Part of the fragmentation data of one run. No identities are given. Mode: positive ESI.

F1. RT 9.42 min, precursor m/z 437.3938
Big peaks, over 40%: 303.0813	380.1097 | Mid-size peaks, 10 to 40%: 419.2069	304.0791	420.2448	418.1801	391.2467 | Small peaks, up to 10%: 349.1246	390.1490	381.1648

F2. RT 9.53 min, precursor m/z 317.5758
Big peaks, over 40%: 300.2378	282.2837 | Mid-size peaks, 10 to 40%: 299.1268	271.2407	270.3127	265.1849 | Small peaks, up to 10%: 298.1704	301.9543	106.0916	239.1898

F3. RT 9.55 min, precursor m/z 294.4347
Big peaks, over 40%: 277.1572	275.1655	165.0684	276.2558	159.0808 | Mid-size peaks, 10 to 40%: 249.1034	264.1631	247.1882	265.1823	280.1348

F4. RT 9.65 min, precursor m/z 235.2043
Big peaks, over 40%: 189.0273	217.0172	191.0755 | Mid-size peaks, 10 to 40%: 193.0273	163.0682	173.1144	176.0163	159.0594	158.0715	135.0655

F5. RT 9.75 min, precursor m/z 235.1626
Big peaks, over 40%: 189.0392	191.0670	217.0292 | Mid-size peaks, 10 to 40%: 193.0532	159.0875	173.0616	161.0703	163.1272 | Small peaks, up to 10%: 131.0380	206.9971

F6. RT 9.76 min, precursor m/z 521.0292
Big peaks, over 40%: 507.0197	184.0574	502.2843 | Mid-size peaks, 10 to 40%: 508.0595	503.3023 | Small peaks, up to 10%: 185.0435	463.0513	479.0853	505.0278	504.3043

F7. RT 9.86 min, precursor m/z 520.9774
Big peaks, over 40%: 507.0438 | Mid-size peaks, 10 to 40%: 508.0269	505.0738	502.2851 | Small peaks, up to 10%: 184.0431	463.0284	478.9662	464.0354	479.1600	405.0734

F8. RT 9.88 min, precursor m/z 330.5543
Big peaks, over 40%: 306.9583	313.3510 | Mid-size peaks, 10 to 40%: 312.3794	328.7965	327.0386	327.7816	307.9387	294.2537	187.2426	269.1754

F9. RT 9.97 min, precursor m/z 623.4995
Big peaks, over 40%: 621.3584	349.1242 | Mid-size peaks, 10 to 40%: 469.1443	419.1668	522.0727	523.0693	423.1581 | Small peaks, up to 10%: 299.1520	524.0826	569.2837

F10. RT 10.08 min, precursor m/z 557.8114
Big peaks, over 40%: 539.4420	521.4270	540.4441 | Mid-size peaks, 10 to 40%: 522.3801	503.4548	437.3210	473.3947	401.3354	279.2045	429.3345

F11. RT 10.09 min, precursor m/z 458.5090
Big peaks, over 40%: 396.2681	202.0951	426.2909 | Mid-size peaks, 10 to 40%: 440.3618	397.2801	184.1197	427.2608	441.3260 | Small peaks, up to 10%: 300.3055	203.1176

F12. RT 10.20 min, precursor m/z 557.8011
Big peaks, over 40%: 540.3253	353.1579	538.3070 | Mid-size peaks, 10 to 40%: 539.3384	541.3427	521.5061	508.2729	428.0950	327.0814	171.0471

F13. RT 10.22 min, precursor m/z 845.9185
Big peaks, over 40%: 595.2588	507.2335	773.3869	611.2498 | Mid-size peaks, 10 to 40%: 523.2765	419.1949	596.2628	733.4465	567.2161	774.4039

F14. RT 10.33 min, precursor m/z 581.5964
Big peaks, over 40%: 469.2047	331.2274	509.2365	287.1048	470.1584	347.1023	243.0529	199.1111 | Mid-size peaks, 10 to 40%: 271.1620	453.1301

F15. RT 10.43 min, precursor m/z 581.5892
Big peaks, over 40%: 469.1865	331.0892	509.2350 | Mid-size peaks, 10 to 40%: 243.0882	375.1953	347.1561	287.0684	510.2356	199.0828	539.0793

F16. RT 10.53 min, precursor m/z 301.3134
Big peaks, over 40%: 244.9903 | Mid-size peaks, 10 to 40%: 281.1241	170.9767 | Small peaks, up to 10%: 245.9500	282.1102	255.0451

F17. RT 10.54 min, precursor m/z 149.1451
Big peaks, over 40%: 121.1147

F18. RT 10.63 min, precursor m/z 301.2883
Big peaks, over 40%: 245.0706	282.2075	281.1108	270.2211	283.2934 | Mid-size peaks, 10 to 40%: 121.1155	160.9591	180.9264	280.1160	194.0534

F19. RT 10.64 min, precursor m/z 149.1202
Big peaks, over 40%: 148.4000

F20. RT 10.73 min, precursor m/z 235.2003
Big peaks, over 40%: 189.0495	217.0473	191.0786	193.0389 | Mid-size peaks, 10 to 40%: 159.0397	173.0633	176.0848	163.0538	135.0574	192.0760

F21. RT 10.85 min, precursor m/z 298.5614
Big peaks, over 40%: 279.2087 | Mid-size peaks, 10 to 40%: 280.0637	180.0337 | Small peaks, up to 10%: 261.1464	181.1584	281.0698	243.1459	278.2339	263.2263	109.0927

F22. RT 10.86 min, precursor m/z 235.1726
Big peaks, over 40%: 216.9996	191.0991	189.0620 | Mid-size peaks, 10 to 40%: 193.0515	159.0711	176.0205	163.0643	172.9971	187.9907	131.1453

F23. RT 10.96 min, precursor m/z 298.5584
Big peaks, over 40%: 183.1270	279.1637 | Mid-size peaks, 10 to 40%: 280.1566	278.8819	184.1773 | Small peaks, up to 10%: 251.1997	252.1514	281.2236	180.0587	133.0530

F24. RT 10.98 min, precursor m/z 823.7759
Big peaks, over 40%: 805.5060	623.1986	751.2868	663.2457	467.2122	769.3139	569.1788	803.5037	804.3906	677.3326

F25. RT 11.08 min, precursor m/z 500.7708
Big peaks, over 40%: 482.3806 | Mid-size peaks, 10 to 40%: 483.3621	485.2931 | Small peaks, up to 10%: 236.0815	484.3970	481.4285	359.1637

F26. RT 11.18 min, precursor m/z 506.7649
Big peaks, over 40%: 349.1208	299.1125	381.1385 | Mid-size peaks, 10 to 40%: 489.3782	350.1512	421.2300	300.1893 | Small peaks, up to 10%: 475.2864	487.3052	488.3019

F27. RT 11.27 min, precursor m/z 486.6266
Big peaks, over 40%: 230.1422 | Mid-size peaks, 10 to 40%: 468.3659	198.1315	231.1682 | Small peaks, up to 10%: 300.1962	469.4673	282.2310	450.3376	470.3395

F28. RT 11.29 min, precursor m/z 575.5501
Big peaks, over 40%: 455.3508	556.1311	557.3430	559.3397 | Mid-size peaks, 10 to 40%: 556.3695	531.3434	558.4241	418.3750	393.1842	495.3186

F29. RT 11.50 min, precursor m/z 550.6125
Big peaks, over 40%: 377.2997	236.0548	395.2310 | Mid-size peaks, 10 to 40%: 378.3463	396.3123	532.3364	533.1772	237.0254	311.3195	294.1819

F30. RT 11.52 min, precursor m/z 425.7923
Big peaks, over 40%: 365.1763 | Mid-size peaks, 10 to 40%: 407.2309	409.2666	366.1841 | Small peaks, up to 10%: 281.1313	408.3415	406.3126	187.1617	327.0900	367.2221

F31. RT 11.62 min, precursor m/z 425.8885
Big peaks, over 40%: 407.2621	365.1697	409.2348	408.3162 | Mid-size peaks, 10 to 40%: 301.1277	406.2765	389.2638	283.1479	379.3275	257.1804

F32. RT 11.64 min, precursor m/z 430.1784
Big peaks, over 40%: 174.0414	412.2885	311.3228 | Mid-size peaks, 10 to 40%: 413.2624	370.2710	146.0998	382.3134	402.3176	158.0787	394.2781

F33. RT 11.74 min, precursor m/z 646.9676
Big peaks, over 40%: 574.3530 | Mid-size peaks, 10 to 40%: 575.3088	628.2637	629.3839	630.2281	627.3372 | Small peaks, up to 10%: 610.3381	611.3115	628.4417	603.3008

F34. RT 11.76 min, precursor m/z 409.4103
Big peaks, over 40%: 267.1115	309.1953	391.2979	321.1728 | Mid-size peaks, 10 to 40%: 213.0787	312.2350	322.1355	268.0878	251.1405	295.1772

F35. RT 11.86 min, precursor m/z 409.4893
Big peaks, over 40%: 391.2641	335.1128 | Mid-size peaks, 10 to 40%: 334.1076	267.1484	381.2583	378.1518	392.2240	336.0728	211.0616	382.2424

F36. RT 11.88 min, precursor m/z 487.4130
Big peaks, over 40%: 305.0999	470.3667	469.2320	468.2917 | Mid-size peaks, 10 to 40%: 450.3632	471.1995	467.9394	442.0847	444.2668	440.8842

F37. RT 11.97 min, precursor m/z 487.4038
Big peaks, over 40%: 305.0858	468.3062	470.2670	471.2504	469.3251	311.3554 | Mid-size peaks, 10 to 40%: 427.1878	207.0682	468.8376	433.4898

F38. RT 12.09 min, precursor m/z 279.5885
Big peaks, over 40%: 261.1823	180.0173	243.1903 | Mid-size peaks, 10 to 40%: 204.9286	137.1466	149.0708	262.1365	181.0430	109.1132	209.0459

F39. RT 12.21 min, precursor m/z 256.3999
Big peaks, over 40%: 102.1166	116.0946 | Mid-size peaks, 10 to 40%: 130.0996	158.1834	214.1585	144.1202	185.9845	121.1131	200.1445	111.0253

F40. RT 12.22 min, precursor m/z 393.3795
Big peaks, over 40%: 253.1487 | Mid-size peaks, 10 to 40%: 375.3027	254.1868	251.1178	268.0991 | Small peaks, up to 10%: 376.2714	305.1294	269.1340	237.0596	211.1133

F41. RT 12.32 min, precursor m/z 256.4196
Big peaks, over 40%: 237.1968	219.2058 | Mid-size peaks, 10 to 40%: 238.1943	213.0762	220.1747 | Small peaks, up to 10%: 149.0671	109.0529	139.0397	157.0310	129.0795

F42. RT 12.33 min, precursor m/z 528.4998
Big peaks, over 40%: 272.1764 | Mid-size peaks, 10 to 40%: 510.4511	198.1078	273.2042 | Small peaks, up to 10%: 511.4132	492.4747	216.1315	300.2217

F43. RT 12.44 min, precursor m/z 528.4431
Big peaks, over 40%: 272.2009	497.2368 | Mid-size peaks, 10 to 40%: 510.3835	509.5266	509.2625	489.3159	198.1298	511.3818	356.2952	328.2096

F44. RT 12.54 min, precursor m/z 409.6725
Big peaks, over 40%: 269.1304	211.0931 | Mid-size peaks, 10 to 40%: 391.2428	393.2919	270.1536 | Small peaks, up to 10%: 212.1114	321.1888	245.1458	213.0836	285.0983

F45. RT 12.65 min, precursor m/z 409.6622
Big peaks, over 40%: 269.1812	211.1291 | Mid-size peaks, 10 to 40%: 391.2479	270.1701	393.2975	267.1194	392.2722	212.1310	241.1397 | Small peaks, up to 10%: 199.0905

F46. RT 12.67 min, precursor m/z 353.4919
Big peaks, over 40%: 335.0886	336.2911	319.2534	334.1753	121.1122 | Mid-size peaks, 10 to 40%: 333.1658	211.0876	334.3375	144.1463	133.1776

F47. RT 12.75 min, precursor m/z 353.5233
Big peaks, over 40%: 334.1519 | Mid-size peaks, 10 to 40%: 335.3029	243.0842	310.9821	102.1225	223.0540	336.1670	306.2101 | Small peaks, up to 10%: 225.0315	337.2007

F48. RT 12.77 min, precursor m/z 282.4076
Big peaks, over 40%: 265.2079	247.1547	263.1763 | Mid-size peaks, 10 to 40%: 245.1483	135.1226	149.0929	163.1237	165.1515	177.1381	191.2088

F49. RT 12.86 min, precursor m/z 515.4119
Big peaks, over 40%: 395.3018 | Mid-size peaks, 10 to 40%: 435.2892	396.2018 | Small peaks, up to 10%: 498.3686	396.3372	436.3586	391.3269	496.2813	471.2559	499.3328

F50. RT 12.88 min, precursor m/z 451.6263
Big peaks, over 40%: 435.3163	325.2001	268.2205	369.2578	406.2513	413.2682	283.1204	433.2975	432.3539	239.1279

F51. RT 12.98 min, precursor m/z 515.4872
Big peaks, over 40%: 498.4411	435.3458 | Mid-size peaks, 10 to 40%: 496.3107	480.4138	438.4108	395.4133	436.3562	497.2430 | Small peaks, up to 10%: 499.5420	479.3452

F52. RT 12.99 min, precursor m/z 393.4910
Big peaks, over 40%: 375.2745 | Mid-size peaks, 10 to 40%: 267.1702	376.2975	249.1413	291.2014 | Small peaks, up to 10%: 305.2377	227.1093	268.1347	323.1734	309.1957

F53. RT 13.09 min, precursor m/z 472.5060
Big peaks, over 40%: 400.2970	382.3014 | Mid-size peaks, 10 to 40%: 454.3149	216.0887	401.2610	265.2962	380.2751	383.3074	455.3338	214.2734

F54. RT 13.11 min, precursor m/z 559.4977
Big peaks, over 40%: 540.2959	439.3708	542.3849	541.4429 | Mid-size peaks, 10 to 40%: 279.1942	523.3177	479.3493	539.9167	543.3948	339.2546

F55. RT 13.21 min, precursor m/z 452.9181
Big peaks, over 40%: 312.3769 | Mid-size peaks, 10 to 40%: 313.3712	310.3568 | Small peaks, up to 10%: 172.1621	184.1115

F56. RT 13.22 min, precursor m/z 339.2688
Big peaks, over 40%: 321.2834	303.2832 | Mid-size peaks, 10 to 40%: 322.2528	269.1912	255.1008	213.0532 | Small peaks, up to 10%: 209.1146	199.1037	211.0720	184.9864

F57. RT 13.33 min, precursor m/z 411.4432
Big peaks, over 40%: 393.3185 | Mid-size peaks, 10 to 40%: 394.2812	191.0923 | Small peaks, up to 10%: 215.1330	267.1212	173.0764	213.0810	323.1707	231.0926	269.1712

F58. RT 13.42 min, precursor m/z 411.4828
Big peaks, over 40%: 393.2751 | Mid-size peaks, 10 to 40%: 394.2660	191.0574	395.2598	323.1850 | Small peaks, up to 10%: 215.1003	392.2491	175.0781	341.2013	172.9952

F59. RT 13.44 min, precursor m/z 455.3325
Big peaks, over 40%: 317.0549	313.3729	312.3623 | Mid-size peaks, 10 to 40%: 411.1420	436.3276	437.2341	311.3417	438.3567	435.3280	314.3853

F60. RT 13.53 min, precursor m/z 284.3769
Big peaks, over 40%: 265.1732	247.1896 | Mid-size peaks, 10 to 40%: 266.2511	102.0995	199.0714	172.1085	157.0759	171.0993 | Small peaks, up to 10%: 200.1570	125.0239

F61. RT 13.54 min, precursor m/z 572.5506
Big peaks, over 40%: 553.3061	554.4019	556.3867	555.3603	502.2856	460.5569	469.2000	448.2811	555.6454	534.9628

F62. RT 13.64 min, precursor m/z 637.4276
Big peaks, over 40%: 339.1828	617.4453	337.1747	619.4887 | Mid-size peaks, 10 to 40%: 618.4194	319.1526	381.1145	601.3762	620.2817	321.1799

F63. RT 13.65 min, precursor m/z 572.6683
Big peaks, over 40%: 554.4567	555.3610	553.3320	556.4609 | Mid-size peaks, 10 to 40%: 409.2120	455.2428	410.1988	323.2094	511.2275	411.2753

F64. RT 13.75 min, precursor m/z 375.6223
Big peaks, over 40%: 249.1125	251.1432 | Mid-size peaks, 10 to 40%: 250.1317	223.1493	209.0830	277.1456	211.1325	291.2043	252.1470	263.2249

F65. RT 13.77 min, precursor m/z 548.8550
Big peaks, over 40%: 292.2240	370.2471	532.5245	300.2758 | Mid-size peaks, 10 to 40%: 398.3224	293.2473	371.2263	370.7765	530.4437	318.3619

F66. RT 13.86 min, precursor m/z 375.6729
Big peaks, over 40%: 249.1544	251.1454 | Mid-size peaks, 10 to 40%: 250.1707	223.1127	209.0749	195.0819	277.0985	252.1330	293.1734	305.2096

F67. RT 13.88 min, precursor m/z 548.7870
Big peaks, over 40%: 292.2869	300.2618	370.2577	294.1870	530.3206	531.3256 | Mid-size peaks, 10 to 40%: 530.5357	293.1371	282.3083	370.7297

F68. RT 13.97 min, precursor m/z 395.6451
Big peaks, over 40%: 311.2054	377.2843	293.2164 | Mid-size peaks, 10 to 40%: 269.1840	378.3272	251.1544	307.2214	312.2171	325.1997	271.2324

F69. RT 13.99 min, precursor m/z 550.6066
Big peaks, over 40%: 294.2861 | Mid-size peaks, 10 to 40%: 532.4720	300.2224	533.4577	295.2875	282.2643 | Small peaks, up to 10%: 301.2347	531.4170	514.3412	532.0866

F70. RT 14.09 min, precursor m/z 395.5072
Big peaks, over 40%: 311.1700	377.3094	293.1515 | Mid-size peaks, 10 to 40%: 269.2121	251.1082	378.2586	325.1653	312.1664	307.1373	294.1890

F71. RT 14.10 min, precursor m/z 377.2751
Big peaks, over 40%: 171.0484	251.1307	197.0840	159.0405 | Mid-size peaks, 10 to 40%: 157.0929	249.1370	253.1127	185.0513	265.2323	211.1689

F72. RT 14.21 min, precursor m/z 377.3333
Big peaks, over 40%: 293.2071 | Mid-size peaks, 10 to 40%: 251.1364	253.1906	283.2547	294.1688	307.1873	297.2000	183.1289	252.1759 | Small peaks, up to 10%: 227.1332

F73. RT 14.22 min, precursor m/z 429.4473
Big peaks, over 40%: 411.3135	393.2737 | Mid-size peaks, 10 to 40%: 412.3178	394.3135	409.2839	305.2164 | Small peaks, up to 10%: 287.1001	285.1133	269.1275	311.2568

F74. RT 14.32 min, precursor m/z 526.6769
Big peaks, over 40%: 270.2491 | Mid-size peaks, 10 to 40%: 300.2719	271.2649 | Small peaks, up to 10%: 508.4722	282.2892	301.2680

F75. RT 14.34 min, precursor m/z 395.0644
Big peaks, over 40%: 281.1382	311.2139	377.2754	148.9821 | Mid-size peaks, 10 to 40%: 149.9993	269.1619	375.2182	280.0745	293.1845	282.1962

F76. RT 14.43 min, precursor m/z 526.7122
Big peaks, over 40%: 270.2443 | Mid-size peaks, 10 to 40%: 300.2665	271.2499	508.4618	282.2858 | Small peaks, up to 10%: 327.1534	301.2477	509.5094	510.2858	507.2578

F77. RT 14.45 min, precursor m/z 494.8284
Big peaks, over 40%: 270.2922	271.2964 | Mid-size peaks, 10 to 40%: 242.2480	283.0907	258.0935 | Small peaks, up to 10%: 379.2727	298.2935	391.2407	479.4597	299.3013

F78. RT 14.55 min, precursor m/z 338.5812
Big peaks, over 40%: 303.2767	321.2794 | Mid-size peaks, 10 to 40%: 322.2880	304.2938	149.1183	177.1356 | Small peaks, up to 10%: 111.1469	163.1163	135.1718	247.1969

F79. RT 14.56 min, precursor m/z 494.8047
Big peaks, over 40%: 270.2882 | Mid-size peaks, 10 to 40%: 475.3311	271.2971	283.1330	258.0508	298.2914	447.3123	239.0001	477.3926	449.4126

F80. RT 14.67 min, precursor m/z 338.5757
Big peaks, over 40%: 321.2898	303.2556 | Mid-size peaks, 10 to 40%: 304.2704	322.3171	191.1257	135.1139	254.1942 | Small peaks, up to 10%: 149.0836	163.1107	111.0988

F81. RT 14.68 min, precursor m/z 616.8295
Big peaks, over 40%: 360.3026	598.4095 | Mid-size peaks, 10 to 40%: 300.3078	309.3037	361.2769	599.3702	335.1606	263.1801	373.2849	282.3120

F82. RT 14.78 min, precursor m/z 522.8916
Big peaks, over 40%: 298.3346 | Mid-size peaks, 10 to 40%: 271.2922 | Small peaks, up to 10%: 299.2983	504.3110	266.1398	399.2014	445.3558	505.3103	490.7448	506.1216

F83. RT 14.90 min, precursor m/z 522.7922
Big peaks, over 40%: 298.3221	270.2789 | Mid-size peaks, 10 to 40%: 503.3473	504.4240	283.3096	299.2706	264.2328	476.3607 | Small peaks, up to 10%: 506.4020	265.2723

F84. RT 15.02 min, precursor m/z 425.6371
Big peaks, over 40%: 407.2698	408.1979	329.1472 | Mid-size peaks, 10 to 40%: 281.0756	397.2688	185.1163	388.3977	231.2719	348.2405	268.0531

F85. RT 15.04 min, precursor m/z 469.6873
Big peaks, over 40%: 270.1202	451.3469	221.0260	270.3228	337.0583 | Mid-size peaks, 10 to 40%: 359.1156	283.1908	394.3135	339.2108	450.3050

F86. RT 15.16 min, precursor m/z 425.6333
Big peaks, over 40%: 407.2313 | Mid-size peaks, 10 to 40%: 408.1420	367.2637	285.0108	365.1237	337.2382	312.1352	406.7742	408.3226	239.0498

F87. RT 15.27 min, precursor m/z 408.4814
Big peaks, over 40%: 350.2460	366.3273 | Mid-size peaks, 10 to 40%: 390.2857	364.2690	226.1371	380.2643	268.2025	351.2647	367.2945	240.1664

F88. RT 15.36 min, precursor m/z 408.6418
Big peaks, over 40%: 366.3370	350.2528	391.2782	380.3025	351.2395 | Mid-size peaks, 10 to 40%: 390.2747	364.3058	367.3047	226.1427	268.1425

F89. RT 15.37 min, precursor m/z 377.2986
Big peaks, over 40%: 293.2181	251.1429 | Mid-size peaks, 10 to 40%: 253.1731	252.1551	307.2479	283.1894	249.1402	294.1779	223.1341	297.2039

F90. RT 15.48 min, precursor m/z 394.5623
Big peaks, over 40%: 134.1013 | Mid-size peaks, 10 to 40%: 323.2432	322.2560	135.1209 | Small peaks, up to 10%: 282.1997	324.2116	252.1599

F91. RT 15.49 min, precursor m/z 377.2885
Big peaks, over 40%: 293.1905	251.1670 | Mid-size peaks, 10 to 40%: 307.1896	253.1337	297.1992	283.2142	269.1832	294.2091 | Small peaks, up to 10%: 213.1315	183.1440

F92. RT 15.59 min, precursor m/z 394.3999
Big peaks, over 40%: 268.1608	134.0661	269.1675 | Mid-size peaks, 10 to 40%: 322.2380	267.0892	323.2490	335.2236 | Small peaks, up to 10%: 211.1153	135.0669	309.1364

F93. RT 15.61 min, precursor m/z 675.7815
Big peaks, over 40%: 541.3101	419.1564 | Mid-size peaks, 10 to 40%: 542.3717	263.0514 | Small peaks, up to 10%: 420.1106	350.2075	543.2671	615.4272	335.1665	564.3119

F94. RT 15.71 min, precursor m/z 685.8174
Big peaks, over 40%: 640.3360	573.2975	615.4426	428.3074 | Mid-size peaks, 10 to 40%: 645.3345	683.3676	443.1785	616.4478	369.2681	356.3365

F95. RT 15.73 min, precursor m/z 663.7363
Big peaks, over 40%: 607.3178	551.3054 | Mid-size peaks, 10 to 40%: 552.2629	608.3176	495.2459	496.2726 | Small peaks, up to 10%: 553.2670	497.2676

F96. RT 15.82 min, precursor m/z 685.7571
Big peaks, over 40%: 616.5396	615.5723	667.4880	489.4386	406.4592	428.4592	636.3259 | Mid-size peaks, 10 to 40%: 372.1494	666.6178	645.3345

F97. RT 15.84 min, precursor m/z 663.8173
Big peaks, over 40%: 607.3354	551.2830 | Mid-size peaks, 10 to 40%: 552.2604	608.3209	495.2564	496.2663 | Small peaks, up to 10%: 553.3292	549.3045	497.2390	609.3339

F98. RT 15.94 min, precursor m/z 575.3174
Big peaks, over 40%: 235.0763	291.1035	393.1893	507.3325 | Mid-size peaks, 10 to 40%: 557.3762	573.4573	555.4745	270.2188	558.5405	508.3943

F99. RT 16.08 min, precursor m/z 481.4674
Big peaks, over 40%: 355.2130 | Mid-size peaks, 10 to 40%: 356.1819	325.2484 | Small peaks, up to 10%: 453.2877	357.1735

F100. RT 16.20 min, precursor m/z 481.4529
Big peaks, over 40%: 355.1921	283.1110 | Mid-size peaks, 10 to 40%: 325.1422	465.2964	239.1033	356.1538	226.1697	453.2613 | Small peaks, up to 10%: 464.3912	463.3703

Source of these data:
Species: Fungi
MS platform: amaZon X
Preparation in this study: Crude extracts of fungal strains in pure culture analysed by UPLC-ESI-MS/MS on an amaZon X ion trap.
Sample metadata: setting: root endosphere isolate; material: crude extract of pure fungal culture; method: UPLC-ESI-MS/MS, amaZon X
Title: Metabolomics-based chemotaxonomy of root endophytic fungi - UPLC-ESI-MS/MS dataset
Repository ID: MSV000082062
